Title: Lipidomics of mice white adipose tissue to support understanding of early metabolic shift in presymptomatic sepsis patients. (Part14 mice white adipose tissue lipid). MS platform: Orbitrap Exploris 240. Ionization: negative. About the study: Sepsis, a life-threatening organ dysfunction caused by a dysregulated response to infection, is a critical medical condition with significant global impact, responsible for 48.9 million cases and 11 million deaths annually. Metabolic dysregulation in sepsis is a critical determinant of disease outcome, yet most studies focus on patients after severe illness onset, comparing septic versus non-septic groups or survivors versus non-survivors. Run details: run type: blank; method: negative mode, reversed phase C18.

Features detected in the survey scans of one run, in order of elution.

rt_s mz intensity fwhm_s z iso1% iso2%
708 656.160 2.7e4 34 - - -
709 541.839 3.5e4 40 - - -
709 563.833 2.6e4 14 - - -
709 436.816 2.4e4 8 - - -
710 712.838 2.7e4 21 - - -
710 405.863 2.4e4 20 - - -
710 223.849 2.3e4 9 - - -
711 296.882 4.3e4 30 - - -
711 411.881 2.6e4 19 - - -
712 251.787 2.8e4 13 - - -
712 331.979 2.6e4 60 - - -
712 521.847 2.5e4 3 - - -
713 308.935 2.7e4 60 - - -
713 384.875 3.2e4 107 - - -
713 393.171 3.0e4 21 - - -
714 227.795 5.6e4 4 - - -
715 700.804 4.9e4 11 - - -
715 381.859 3.1e4 11 - - -
715 508.816 2.9e4 6 - - -
715 702.749 2.8e4 7 - - -
715 450.845 2.5e4 7 - - -
715 238.932 2.4e4 24 - - -
715 306.859 2.4e4 27 - - -
717 298.156 2.3e4 12 - - -
718 328.880 2.7e4 20 - - -
718 262.857 2.7e4 26 - - -
719 581.140 2.6e4 15 - - -
719 447.972 2.5e4 4 - - -
719 589.833 2.6e4 38 - - -
719 836.778 2.4e4 11 - - -
720 617.226 3.7e4 11 - - -
720 696.793 2.8e4 5 - - -
721 234.912 2.8e4 19 - - -
721 521.847 2.4e4 6 - - -
722 281.950 4.3e4 11 - - -
722 693.790 3.1e4 17 - - -
723 634.761 2.9e4 15 - - -
723 576.801 3.6e4 25 - - -
723 953.234 3.4e4 79 - - -
723 734.017 3.2e4 9 - - -
725 560.885 3.0e4 52 - - -
727 359.973 6.0e4 4 - - -
727 361.889 5.9e4 5 - - -
727 252.916 4.8e4 5 - - -
727 314.735 4.1e4 6 - - -
727 680.756 4.1e4 31 - - -
727 307.856 3.6e4 18 - - -
727 293.884 3.4e4 7 - - -
727 366.905 3.0e4 13 - - -
727 304.870 3.0e4 15 - - -
727 367.907 2.8e4 30 - - -
727 299.919 2.8e4 91 - - -
727 342.007 2.5e4 6 - - -
727 385.892 2.4e4 3 - - -
727 222.985 3.0e4 21 - - -
727 229.882 2.6e4 13 - - -
728 585.981 5.1e4 13 - - -
728 247.840 3.0e4 34 - - -
728 454.135 2.4e4 11 - - -
728 598.007 2.3e4 7 - - -
729 281.854 3.8e4 11 - - -
729 576.174 2.8e4 5 - - -
729 460.876 2.7e4 15 - - -
729 656.160 2.7e4 15 - - -
730 806.195 2.4e4 4 - - -
732 379.936 4.0e4 39 - - -
732 712.775 3.3e4 7 - - -
732 808.037 3.0e4 11 - - -
732 261.775 2.5e4 11 - - -
732 393.171 2.4e4 24 - - -
733 644.788 3.4e4 36 - - -
733 556.815 3.0e4 39 - - -
733 247.983 2.4e4 16 - - -
734 436.816 2.8e4 16 - - -
735 712.838 2.7e4 16 - - -
735 504.804 2.4e4 11 - - -
735 661.998 2.8e4 19 - - -
735 784.766 2.5e4 9 - - -
736 544.185 2.4e4 11 - - -
736 687.774 5.7e4 8 - - -
737 631.818 2.9e4 40 - - -
737 203.060 2.8e4 11 - - -
737 445.084 2.5e4 16 - - -
737 566.773 2.5e4 19 - - -
738 277.821 3.5e4 54 - - -
738 227.932 2.4e4 10 - - -
738 734.018 2.4e4 9 - - -
738 508.817 2.3e4 11 - - -
738 518.832 3.3e4 10 - - -
738 525.867 3.0e4 14 - - -
738 712.775 2.6e4 13 - - -
739 511.962 2.4e4 21 - - -
739 443.831 2.3e4 12 - - -
740 780.761 2.4e4 3 - - -
740 238.858 2.3e4 9 - - -
741 513.169 2.9e4 26 - - -
741 204.957 2.4e4 3 - - -
742 609.825 2.5e4 6 - - -
742 447.923 2.4e4 9 - - -
742 436.877 2.4e4 14 - - -
744 706.759 2.4e4 5 - - -
744 702.747 2.9e4 10 - - -
746 506.132 2.7e4 16 - - -
746 736.016 2.7e4 8 - - -
746 254.917 2.7e4 15 - - -
746 223.848 2.7e4 31 - - -
746 500.142 2.4e4 9 - - -
748 582.819 3.1e4 11 - - -
748 411.881 2.6e4 28 - - -
748 671.796 2.5e4 14 - - -
749 569.846 2.9e4 92 - - -
749 443.831 2.3e4 9 - - -
750 660.000 3.2e4 9 - - -
750 307.856 2.6e4 5 - - -
750 577.084 3.1e4 12 - - -
750 238.932 2.6e4 15 - - -
751 208.837 2.3e4 9 - - -
751 432.857 2.3e4 6 - - -
752 748.743 3.5e4 49 - - -
752 437.813 2.4e4 4 - - -
752 436.816 2.5e4 17 - - -
752 306.919 2.5e4 27 - - -
753 631.818 3.0e4 16 - - -
753 460.875 2.6e4 4 - - -
753 563.832 2.3e4 10 - - -
754 589.833 2.5e4 9 - - -
754 242.852 4.0e4 8 - - -
756 250.981 4.6e4 15 - - -
756 262.857 4.2e4 8 - - -
756 323.900 4.2e4 13 - - -
756 361.889 3.7e4 20 - - -
756 342.824 3.5e4 10 - - -
756 712.775 2.9e4 21 - - -
756 367.907 2.9e4 23 - - -
756 429.877 2.5e4 5 - - -
756 204.980 2.3e4 4 - - -
756 774.745 2.3e4 6 - - -
756 810.034 2.3e4 7 - - -
757 686.772 3.3e4 62 - - -
757 577.084 2.4e4 15 - - -
757 581.141 2.4e4 13 - - -
758 634.761 3.4e4 30 - - -
758 621.788 2.7e4 38 - - -
758 530.867 2.6e4 14 - - -
758 736.015 2.4e4 6 - - -
758 598.008 2.3e4 9 - - -
758 576.802 3.2e4 17 - - -
758 491.830 3.1e4 32 - - -
758 462.879 2.5e4 24 - - -
758 445.085 2.4e4 7 - - -
760 441.892 2.8e4 32 - - -
760 660.825 3.8e4 83 - - -
760 281.854 2.3e4 23 - - -
761 417.077 2.4e4 9 - - -
762 952.235 3.3e4 28 - - -
762 525.866 2.5e4 18 - - -
762 225.025 2.8e4 17 - - -
763 304.870 4.1e4 3 - - -
763 712.838 3.3e4 34 - - -
763 696.794 2.4e4 13 - - -
764 227.493 2.6e4 31 - - -
764 595.121 3.5e4 20 - - -
764 238.932 2.3e4 11 - - -
765 564.829 3.3e4 6 - - -
765 560.886 2.4e4 20 - - -
766 836.778 2.4e4 12 - - -
766 319.889 2.9e4 40 - - -
766 693.791 2.8e4 40 - - -
768 492.898 3.6e4 14 - - -
768 302.899 2.4e4 9 - - -
768 463.114 2.3e4 9 - - -
770 603.810 2.9e4 20 - - -
770 479.800 2.7e4 7 - - -
770 244.850 2.5e4 6 - - -
771 670.028 3.7e4 15 - - -
771 331.979 2.7e4 34 - - -
772 222.985 3.0e4 34 - - -
773 308.936 2.3e4 9 - - -
773 609.826 2.3e4 31 - - -
774 514.833 3.0e4 28 - - -
774 272.959 2.8e4 30 - - -
774 564.829 2.6e4 8 - - -
774 523.988 2.4e4 5 - - -
774 251.787 2.4e4 35 - - -
774 671.797 2.4e4 8 - - -
775 518.832 3.0e4 36 - - -
775 328.880 2.7e4 30 - - -
775 280.905 2.4e4 22 - - -
776 696.793 3.1e4 7 - - -
777 307.856 2.8e4 16 - - -
777 525.866 2.6e4 15 - - -
778 634.760 3.2e4 7 - - -
778 577.085 2.9e4 11 - - -
778 748.743 2.6e4 11 - - -
779 280.825 2.6e4 20 - - -
779 381.859 2.5e4 23 - - -
779 221.852 2.3e4 7 - - -
781 261.775 3.8e4 3 - - -
781 266.968 3.3e4 5 - - -
782 234.912 2.4e4 12 - - -
